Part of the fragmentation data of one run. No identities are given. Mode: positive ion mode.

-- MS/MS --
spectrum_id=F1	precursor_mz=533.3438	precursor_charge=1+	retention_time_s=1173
|m/z|I|
|:---|:---|
|392.283|100|
|432.232|22|
|376.170|22|
|193.099|16|
|488.293|10|
|391.278|10|
|375.167|8|
|105.032|8|
|304.941|6|
|431.226|5|
|103.038|5|
|146.980|5|
|474.257|3|
|121.099|3|
|453.194|3|
|249.161|3|
|115.052|3|
|333.296|3|
|93.069|3|
|427.775|3|
|253.857|2|
|131.965|2|
|214.204|2|
|340.779|2|
|311.038|2|
|457.455|2|
|317.245|2|
|91.998|2|
|104.881|2|

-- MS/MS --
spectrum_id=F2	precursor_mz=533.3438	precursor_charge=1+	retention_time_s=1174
|m/z|I|
|:---|:---|
|392.288|100|
|488.383|21|
|515.310|13|
|391.268|12|
|524.686|11|
|313.090|9|
|516.377|7|
|533.348|7|
|474.186|6|
|487.409|6|
|193.084|6|
|475.361|5|
|413.234|5|
|432.365|4|
|431.252|3|
|473.204|3|
|498.364|3|
|393.081|2|
|491.354|2|
|492.492|2|
|525.582|2|
|451.737|2|
|323.280|2|
|251.142|2|
|457.235|2|
|354.245|1|
|443.169|1|
|506.273|1|
|387.167|1|
|309.276|1|
|471.267|1|
|462.328|1|
|316.166|1|
|449.324|1|
|439.355|1|
|216.056|1|

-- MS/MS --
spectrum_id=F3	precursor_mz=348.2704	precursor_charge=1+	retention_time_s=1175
|m/z|I|
|:---|:---|
|330.270|100|
|331.238|37|
|292.111|17|
|190.213|10|
|155.104|7|
|172.151|6|
|312.289|5|
|289.062|5|
|167.098|5|
|302.290|5|
|113.013|5|
|307.235|5|
|158.132|5|
|125.112|5|
|136.028|5|
|206.145|5|
|305.300|4|
|161.099|4|
|154.131|4|
|237.223|4|
|288.064|4|
|178.193|4|
|271.240|4|
|173.160|4|
|169.176|3|
|171.221|3|
|290.119|3|
|313.375|3|
|286.238|2|
|183.204|2|
|220.126|2|
|232.112|2|
|105.129|2|
|259.090|2|
|290.854|2|
|180.988|2|

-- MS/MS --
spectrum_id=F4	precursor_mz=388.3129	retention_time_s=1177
|m/z|I|
|:---|:---|
|371.291|100|
|269.242|39|
|370.251|33|
|347.230|23|
|328.258|12|
|332.257|10|
|344.329|7|
|343.236|7|
|335.027|6|
|373.349|4|
|346.290|4|
|296.732|4|
|353.268|4|
|329.078|3|
|242.290|3|
|276.326|3|
|179.007|3|
|360.374|3|
|147.043|3|
|233.219|2|
|181.190|2|
|220.260|2|
|307.120|2|
|295.289|2|
|204.117|2|
|356.300|2|
|282.322|2|
|331.006|2|
|314.209|2|
|256.134|2|
|372.218|2|
|304.227|2|
|329.935|2|
|261.265|2|
|318.265|1|
|128.124|1|

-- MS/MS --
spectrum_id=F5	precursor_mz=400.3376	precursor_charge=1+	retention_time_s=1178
|m/z|I|
|:---|:---|
|341.279|100|
|300.244|29|
|311.329|19|
|299.122|13|
|382.256|12|
|239.282|10|
|256.245|7|
|383.110|4|
|297.325|4|
|340.090|3|
|85.069|3|
|199.070|3|
|255.219|2|
|365.266|2|
|283.093|2|
|355.349|2|
|357.242|2|
|129.029|2|
|184.123|2|
|377.143|2|
|323.200|2|
|356.269|1|
|295.316|1|
|358.087|1|
|274.218|1|
|344.122|1|
|230.185|1|

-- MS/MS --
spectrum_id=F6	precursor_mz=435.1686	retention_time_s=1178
|m/z|I|
|:---|:---|
|224.976|100|
|228.999|58|
|183.039|48|
|98.983|45|
|165.029|20|
|435.171|18|
|223.975|9|
|433.156|8|
|117.009|8|
|210.947|6|
|207.973|4|
|147.019|4|
|379.102|4|
|208.981|4|
|431.141|2|
|208.950|2|
|212.943|2|
|207.171|2|
|417.155|1|
|135.019|1|
|215.080|1|
|361.093|1|
|159.018|1|

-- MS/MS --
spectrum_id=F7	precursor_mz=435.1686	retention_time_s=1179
|m/z|I|
|:---|:---|
|228.937|100|
|379.074|85|
|322.887|58|
|324.868|19|
|320.883|19|
|183.022|12|
|417.210|8|
|210.985|7|
|433.291|4|
|208.844|4|
|164.961|3|
|212.901|3|
|378.265|2|
|207.050|1|
|415.160|1|
|322.017|1|

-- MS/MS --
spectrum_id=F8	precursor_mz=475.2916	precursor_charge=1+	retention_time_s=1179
|m/z|I|
|:---|:---|
|363.167|100|
|307.105|53|
|251.043|11|
|419.227|10|
|355.164|10|
|105.032|5|
|117.069|4|
|246.956|4|
|155.008|4|
|331.816|4|
|274.993|3|
|167.861|3|
|367.901|3|
|127.050|3|
|380.949|3|
|90.093|3|
|133.961|3|

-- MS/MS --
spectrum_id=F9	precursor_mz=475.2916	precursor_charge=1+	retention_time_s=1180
|m/z|I|
|:---|:---|
|419.306|100|
|457.189|20|
|363.231|14|
|355.135|5|
|415.145|4|
|458.209|3|
|433.273|3|
|321.327|3|
|388.077|2|
|375.246|2|
|339.269|2|
|369.266|2|
|434.224|2|
|453.774|2|
|400.239|2|
|301.065|2|
|213.188|1|
|354.178|1|
|306.329|1|
|389.380|1|
|251.092|1|
|370.255|1|
|440.056|1|

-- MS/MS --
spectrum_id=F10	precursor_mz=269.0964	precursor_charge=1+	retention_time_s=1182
|m/z|I|
|:---|:---|
|251.161|100|
|233.170|24|
|252.156|9|
|237.169|8|
|209.255|6|
|169.192|6|
|223.147|6|
|123.126|4|
|219.187|3|
|205.207|3|
|250.070|3|
|226.999|3|
|186.985|3|
|163.173|3|
|177.206|2|
|137.147|2|
|165.135|2|
|199.159|2|
|241.171|2|
|201.213|2|
|215.229|2|
|181.016|2|
|149.169|2|
|161.092|2|
|198.240|2|
|109.066|2|
|162.132|2|
|210.212|2|
|211.124|2|
|139.079|1|
|207.230|1|
|225.100|1|
|112.842|1|
|155.139|1|
|179.048|1|
|163.806|1|

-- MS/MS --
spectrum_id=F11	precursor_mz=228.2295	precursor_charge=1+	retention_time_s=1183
|m/z|I|
|:---|:---|
|211.185|100|
|210.185|66|
|192.166|43|
|152.080|32|
|168.055|29|
|166.189|19|
|155.197|18|
|182.162|16|
|172.154|15|
|151.133|14|
|168.983|14|
|124.944|13|
|110.877|12|
|200.089|11|
|193.208|11|
|121.062|11|
|199.112|11|
|150.137|10|
|187.019|9|
|139.991|9|
|138.063|7|
|99.025|6|
|165.131|5|
|223.212|5|

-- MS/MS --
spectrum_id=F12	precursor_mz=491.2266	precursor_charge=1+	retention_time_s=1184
|m/z|I|
|:---|:---|
|184.071|100|
|263.015|37|
|379.161|18|
|450.890|11|
|164.919|10|
|202.051|9|
|323.100|6|
|478.434|5|
|426.974|5|
|219.077|5|
|228.237|5|
|135.113|5|
|261.210|4|
|104.105|4|
|268.189|4|
|119.965|4|
|460.888|4|
|307.129|4|
|249.780|4|
|174.834|4|
|196.032|4|
|473.367|4|
|217.775|4|
|95.969|4|
|135.143|4|

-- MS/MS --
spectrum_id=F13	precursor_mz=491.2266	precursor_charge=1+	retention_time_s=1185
|m/z|I|
|:---|:---|
|435.313|100|
|473.334|85|
|474.506|20|
|431.376|20|
|433.277|14|
|184.064|14|
|263.107|13|
|403.189|12|
|455.358|9|
|459.557|9|
|449.176|9|
|371.120|8|
|475.291|8|
|202.124|7|
|342.349|6|
|427.394|6|
|293.754|5|
|323.127|5|
|312.331|4|
|324.038|4|
|205.136|4|
|319.256|4|
|376.253|4|
|432.328|4|
|298.924|4|
|351.166|4|
|219.037|4|
|290.247|4|
|354.372|3|
|398.724|3|
|428.418|3|
|322.381|3|
|286.122|3|
|407.479|2|
|331.353|2|
|373.235|2|

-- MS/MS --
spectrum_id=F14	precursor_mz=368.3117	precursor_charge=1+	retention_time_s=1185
|m/z|I|
|:---|:---|
|106.085|100|
|368.311|23|
|307.259|13|
|198.060|6|
|350.301|6|
|197.057|6|
|95.084|3|
|109.100|2|
|123.115|1|
|166.075|1|

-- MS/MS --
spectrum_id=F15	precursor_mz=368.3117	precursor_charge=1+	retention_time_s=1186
|m/z|I|
|:---|:---|
|106.067|100|
|350.339|99|
|327.195|80|
|307.263|49|
|351.344|27|
|336.332|18|
|326.171|16|
|310.010|9|
|341.162|9|
|333.288|9|
|309.054|7|
|308.156|4|
|284.229|4|
|280.240|3|
|337.212|2|
|207.010|2|
|210.185|2|
|324.886|2|
|202.087|2|
|340.173|2|
|132.159|2|
|324.004|2|
|197.008|1|
|209.163|1|
|240.086|1|
|184.087|1|
|293.326|1|
|256.209|1|
|81.099|1|
|242.263|1|
|205.199|1|
|291.259|1|
|189.178|1|
|315.165|1|

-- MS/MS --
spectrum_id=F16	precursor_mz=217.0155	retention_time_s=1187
|m/z|I|
|:---|:---|
|217.015|100|
|155.068|9|
|173.079|5|
|111.043|3|
|177.006|3|
|114.090|3|
|157.095|2|
|199.094|2|
|175.983|1|
|158.010|1|
|138.991|1|
|115.049|1|
|161.095|1|
|174.968|1|
|187.000|1|

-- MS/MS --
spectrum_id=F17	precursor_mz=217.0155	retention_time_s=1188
|m/z|I|
|:---|:---|
|156.930|100|
|199.079|42|
|173.032|32|
|155.047|17|
|175.966|16|
|161.117|13|
|114.981|9|
|147.044|7|
|157.961|6|
|174.886|5|
|198.020|4|
|107.091|4|
|129.169|3|
|121.094|3|
|215.044|3|
|114.037|2|
|160.081|2|
|117.129|1|
|171.028|1|
|185.112|1|
|93.078|1|

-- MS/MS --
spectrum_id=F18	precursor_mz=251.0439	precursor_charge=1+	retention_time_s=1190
|m/z|I|
|:---|:---|
|233.166|100|
|174.946|57|
|215.204|28|
|117.067|20|
|177.067|17|
|149.034|14|
|193.128|13|
|191.093|12|
|159.180|8|
|147.028|8|
|233.993|6|
|232.241|6|
|209.105|6|
|205.243|5|
|137.120|5|
|223.079|4|
|121.100|4|
|219.165|4|
|154.172|4|
|178.091|4|
|167.160|3|
|207.055|3|
|163.094|3|
|155.067|3|
|95.088|3|
|59.090|3|
|107.012|3|
|221.235|2|
|85.104|2|
|132.151|2|
|135.057|2|
|141.156|2|
|166.066|2|
|181.064|2|
|171.091|2|
|222.263|2|

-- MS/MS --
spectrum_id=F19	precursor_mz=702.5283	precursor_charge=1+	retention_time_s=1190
|m/z|I|
|:---|:---|
|133.084|100|
|177.110|27|
|117.090|11|
|339.285|10|
|184.071|10|
|330.956|9|
|541.327|9|
|390.030|8|
|97.100|5|
|131.068|5|
|111.116|3|
|221.135|3|
|271.258|3|
|175.095|2|
|474.055|2|
|135.100|2|
|113.132|2|
|183.208|2|
|99.116|1|
|125.131|1|
|227.234|1|
|489.832|1|
|112.128|1|
|248.928|1|
|458.954|1|
|583.085|1|
|137.079|1|
|273.934|1|
|161.115|1|

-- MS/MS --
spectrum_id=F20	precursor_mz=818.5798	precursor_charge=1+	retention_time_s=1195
|m/z|I|
|:---|:---|
|759.507|100|
|800.543|84|
|633.687|78|
|731.522|78|
|801.597|44|
|754.813|26|
|774.391|25|
|704.027|21|
|757.375|21|
|713.537|20|
|717.619|19|
|758.665|17|
|678.519|17|
|590.309|16|
|184.018|16|
|744.568|14|
|522.521|14|
|390.320|12|
|755.505|12|
|611.469|9|
|624.456|9|
|773.347|9|
|635.587|9|
|455.346|8|
|648.640|8|
|634.329|8|
|775.656|8|
|512.207|8|
|682.459|8|
|585.960|7|
|488.236|7|
|619.547|7|
|489.544|7|
|421.237|7|
|358.028|7|
|721.374|7|

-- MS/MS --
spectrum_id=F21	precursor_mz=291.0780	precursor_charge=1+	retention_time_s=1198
|m/z|I|
|:---|:---|
|291.077|100|
|225.040|53|
|211.025|43|
|227.019|39|
|95.084|38|
|109.100|33|
|273.128|32|
|179.105|30|
|273.219|30|
|189.161|26|
|135.115|25|
|123.115|25|
|289.091|25|
|209.008|24|
|273.178|24|
|133.099|22|
|179.066|20|
|121.100|19|
|207.172|19|
|273.253|19|
|107.084|19|
|149.130|18|
|111.116|14|
|147.114|14|
|171.199|12|
|168.821|12|
|151.171|12|
|97.100|11|
|142.122|10|
|90.008|9|

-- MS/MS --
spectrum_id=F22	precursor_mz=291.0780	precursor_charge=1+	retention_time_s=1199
|m/z|I|
|:---|:---|
|273.147|100|
|274.111|17|
|235.208|17|
|249.239|16|
|245.194|15|
|179.074|15|
|193.061|13|
|231.088|10|
|219.177|7|
|227.120|5|
|221.059|5|
|123.112|5|
|233.063|5|
|263.158|4|
|217.003|4|
|170.132|4|
|163.178|4|
|191.118|4|
|177.172|4|
|157.172|4|
|209.261|4|
|184.236|3|
|145.081|3|
|151.100|3|
|175.192|3|
|253.226|2|
|165.026|2|
|176.145|2|
|149.112|2|
|169.070|2|
|261.068|2|
|137.147|2|
|170.932|2|
|289.143|2|
|218.159|2|
|173.155|1|

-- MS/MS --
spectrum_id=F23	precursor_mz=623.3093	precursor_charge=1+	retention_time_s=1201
|m/z|I|
|:---|:---|
|443.265|100|
|605.439|14|
|283.000|8|
|477.385|4|
|381.369|3|
|491.395|3|
|505.459|2|
|485.474|2|
|449.418|2|
|265.080|2|
|461.330|1|
|444.046|1|
|463.404|1|

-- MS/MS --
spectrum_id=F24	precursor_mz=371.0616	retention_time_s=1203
|m/z|I|
|:---|:---|
|259.171|100|
|330.146|40|
|355.223|38|
|329.063|37|
|353.220|33|
|241.102|29|
|129.018|27|
|311.230|26|
|147.059|23|
|268.268|14|
|194.968|8|
|295.002|7|
|283.025|6|
|352.359|4|
|313.210|4|
|309.293|4|
|315.098|4|
|335.295|3|
|111.111|3|
|251.131|3|
|308.316|3|
|281.301|2|
|214.193|2|
|237.071|2|
|328.162|2|
|211.968|2|
|325.294|2|
|267.209|2|
|106.145|2|
|289.168|2|
|339.323|2|
|252.935|2|
|184.035|1|
|300.045|1|
|314.282|1|
|257.193|1|

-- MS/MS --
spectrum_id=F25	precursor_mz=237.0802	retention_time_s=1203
|m/z|I|
|:---|:---|
|195.033|100|
|116.967|53|
|237.081|12|
|134.977|8|
|152.987|2|
|227.922|2|

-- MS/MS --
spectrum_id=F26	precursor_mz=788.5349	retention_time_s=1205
|m/z|I|
|:---|:---|
|184.071|100|
|273.176|21|
|274.180|10|
|104.106|8|
|603.526|8|
|185.074|4|
|173.151|2|
|117.090|2|
|571.449|2|
|200.241|2|
|454.428|2|
|209.995|2|
|238.762|2|
|718.437|2|
|594.374|2|
|188.176|1|
|146.156|1|
|650.888|1|
|131.006|1|
|139.142|1|
|475.222|1|
|218.846|1|

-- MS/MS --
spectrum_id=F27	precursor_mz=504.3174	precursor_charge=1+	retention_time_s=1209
|m/z|I|
|:---|:---|
|487.307|100|
|363.243|18|
|486.446|14|
|461.275|14|
|445.292|8|
|495.908|6|
|460.278|4|
|459.499|2|
|446.364|2|
|488.318|2|
|458.467|2|
|444.282|2|
|441.392|2|
|415.291|1|
|164.001|1|
|471.777|1|
|341.199|1|
|431.506|1|

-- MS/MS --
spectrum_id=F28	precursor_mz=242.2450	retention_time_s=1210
|m/z|I|
|:---|:---|
|224.146|100|
|200.199|15|
|140.168|8|
|145.156|7|
|156.177|5|
|158.204|5|
|171.145|4|
|152.027|4|
|142.168|2|

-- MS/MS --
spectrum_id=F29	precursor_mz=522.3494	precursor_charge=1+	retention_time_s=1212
|m/z|I|
|:---|:---|
|184.071|100|
|104.106|44|
|522.348|16|
|504.338|8|
|339.285|3|
|258.107|2|
|124.998|1|

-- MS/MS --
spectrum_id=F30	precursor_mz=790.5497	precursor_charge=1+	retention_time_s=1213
|m/z|I|
|:---|:---|
|605.588|100|
|773.696|13|
|772.535|12|
|591.464|9|
|184.055|5|
|731.651|4|
|606.304|4|
|730.360|4|
|703.639|4|
|736.004|3|
|547.398|3|
|603.580|3|
|705.490|3|
|503.212|2|
|482.246|2|
|764.262|2|
|465.187|2|
|746.423|2|
|329.306|2|
|715.246|2|
|767.229|1|
|525.079|1|
|734.345|1|
|508.480|1|
|754.477|1|
|509.495|1|
|352.319|1|
|606.998|1|
|690.111|1|
|271.314|1|
|775.967|1|
|748.627|1|
|729.283|1|

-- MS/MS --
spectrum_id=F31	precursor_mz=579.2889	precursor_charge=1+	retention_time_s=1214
|m/z|I|
|:---|:---|
|391.006|100|
|441.349|60|
|433.149|53|
|147.115|48|
|409.112|42|
|331.127|38|
|377.086|36|
|465.174|29|
|523.100|28|
|117.009|25|
|327.033|23|
|387.190|21|
|279.014|18|
|163.014|17|
|309.024|15|
|297.026|11|
|467.038|9|
|147.019|9|
|95.085|9|
|372.993|8|
|184.071|8|
|279.110|7|
|189.163|7|
|549.149|6|
|197.057|6|
|519.290|6|
|151.013|6|
|225.892|5|
|141.155|5|
|129.912|5|
|208.997|4|
|430.278|4|
|234.071|4|
|184.094|4|
|153.905|4|
|355.862|4|

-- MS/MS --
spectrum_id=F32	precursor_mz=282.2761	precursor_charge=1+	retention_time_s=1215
|m/z|I|
|:---|:---|
|252.261|100|
|264.273|91|
|265.159|69|
|247.301|31|
|211.214|17|
|135.114|10|
|95.122|7|
|212.053|6|
|236.216|5|
|254.018|5|
|219.200|5|
|109.096|4|
|240.198|4|
|223.133|3|
|235.268|3|
|81.063|3|
|142.028|3|
|203.125|3|
|121.068|3|
|163.210|2|
|218.221|2|
|246.083|2|
|140.041|2|
|177.204|2|
|149.111|2|
|96.029|2|
|153.926|1|
|98.090|1|
|222.131|1|
|198.153|1|
|220.028|1|
|151.181|1|

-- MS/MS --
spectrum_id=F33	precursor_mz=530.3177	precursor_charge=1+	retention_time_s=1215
|m/z|I|
|:---|:---|
|389.300|100|
|95.084|18|
|93.069|16|
|121.100|15|
|119.084|12|
|107.084|12|
|201.109|12|
|284.263|11|
|105.069|11|
|91.053|11|
|133.100|10|
|109.100|10|
|135.115|10|
|283.259|9|
|358.306|7|
|202.113|7|
|131.084|6|
|147.115|6|
|203.177|4|
|117.069|4|
|145.099|4|
|161.131|4|
|149.130|4|
|123.115|3|
|175.146|3|
|97.100|3|
|159.115|2|
|163.146|2|
|185.129|2|
|285.264|2|
|171.115|2|
|149.094|2|
|173.130|2|
|97.064|2|
|177.161|2|
|151.109|2|

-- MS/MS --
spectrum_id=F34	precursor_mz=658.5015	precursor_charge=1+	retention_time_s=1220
|m/z|I|
|:---|:---|
|133.084|100|
|177.110|27|
|117.089|12|
|146.980|6|
|131.069|6|
|514.254|6|
|573.328|5|
|271.259|4|
|97.100|4|
|111.115|3|
|221.136|3|
|184.071|2|
|127.146|2|
|104.106|2|
|227.232|2|
|175.094|2|
|113.095|1|
|113.131|1|
|322.656|1|
|583.704|1|
|461.370|1|
|571.025|1|
|154.193|1|
|645.543|1|
|283.034|1|
|381.150|1|

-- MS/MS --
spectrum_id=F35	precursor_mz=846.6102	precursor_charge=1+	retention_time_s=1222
|m/z|I|
|:---|:---|
|661.773|100|
|759.579|14|
|828.544|12|
|564.460|9|
|761.393|8|
|562.263|5|
|580.299|4|
|605.611|4|
|829.642|4|
|701.356|3|
|802.514|3|
|659.553|3|
|596.350|3|
|786.525|3|
|574.344|3|
|816.631|3|
|646.410|3|
|745.326|3|
|788.726|2|
|382.359|2|
|336.032|2|
|598.269|2|
|790.587|2|
|612.292|2|
|482.811|2|
|772.883|2|
|686.395|2|
|281.051|2|
|616.385|2|
|827.151|2|
|810.622|2|
|773.644|2|
|631.371|2|
|610.130|2|
|814.688|2|
|649.389|2|

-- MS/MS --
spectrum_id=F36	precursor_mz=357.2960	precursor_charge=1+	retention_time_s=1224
|m/z|I|
|:---|:---|
|115.038|100|
|316.854|87|
|227.922|46|
|326.849|25|
|267.963|25|
|91.053|17|
|287.004|15|
|117.068|10|
|237.917|10|
|105.032|9|
|276.811|8|
|339.227|7|
|95.084|6|
|122.126|6|
|109.100|5|
|303.214|5|
|205.187|4|
|173.076|4|
|124.875|4|

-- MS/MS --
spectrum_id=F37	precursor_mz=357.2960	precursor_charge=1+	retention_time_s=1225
|m/z|I|
|:---|:---|
|245.146|100|
|115.047|53|
|339.214|26|
|133.011|23|
|227.187|19|
|113.141|12|
|340.198|8|
|340.994|7|
|283.263|6|
|87.032|5|
|313.117|4|
|269.073|4|
|321.089|3|
|244.256|3|
|311.306|3|
|296.932|3|
|253.016|2|
|237.235|2|
|301.756|2|
|293.189|2|
|328.673|2|
|219.106|2|
|239.139|2|
|297.979|2|
|259.261|1|
|301.108|1|
|329.372|1|
|257.254|1|
|267.038|1|
|296.114|1|
|241.861|1|
|223.005|1|
|256.191|1|

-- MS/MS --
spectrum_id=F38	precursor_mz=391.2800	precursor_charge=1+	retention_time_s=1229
|m/z|I|
|:---|:---|
|279.091|100|
|148.946|79|
|113.028|25|
|261.009|20|
|166.960|20|
|373.347|7|
|331.235|2|
|374.160|1|
|180.947|1|

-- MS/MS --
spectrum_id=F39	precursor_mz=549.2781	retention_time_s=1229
|m/z|I|
|:---|:---|
|531.351|100|
|444.254|83|
|462.220|70|
|443.298|48|
|514.439|45|
|493.171|45|
|461.227|39|
|532.322|33|
|184.057|31|
|491.188|27|
|435.213|26|
|530.372|22|
|540.653|21|
|513.419|18|
|208.024|17|
|464.307|9|
|504.489|8|
|475.571|8|
|488.804|8|
|445.072|6|
|209.019|6|
|541.621|5|
|185.046|5|
|462.963|5|
|503.314|5|
|407.794|5|
|522.374|5|
|507.028|4|
|517.393|4|
|502.323|4|
|495.442|4|
|523.061|4|
|378.132|4|
|413.352|4|
|526.447|3|
|508.178|3|

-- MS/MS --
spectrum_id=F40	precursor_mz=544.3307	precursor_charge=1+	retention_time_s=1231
|m/z|I|
|:---|:---|
|485.257|100|
|104.106|50|
|146.980|12|
|544.329|8|
|339.285|6|
|488.159|3|
|184.071|1|

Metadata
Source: Homo sapiens
Mass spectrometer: LTQ Orbitrap Velos
Strain: Calu-3
Extract: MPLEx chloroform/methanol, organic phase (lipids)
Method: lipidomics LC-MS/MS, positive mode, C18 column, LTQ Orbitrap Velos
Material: cultured lung cells, lipid extract
Treatment: mock infection
Time: 7 h
Study: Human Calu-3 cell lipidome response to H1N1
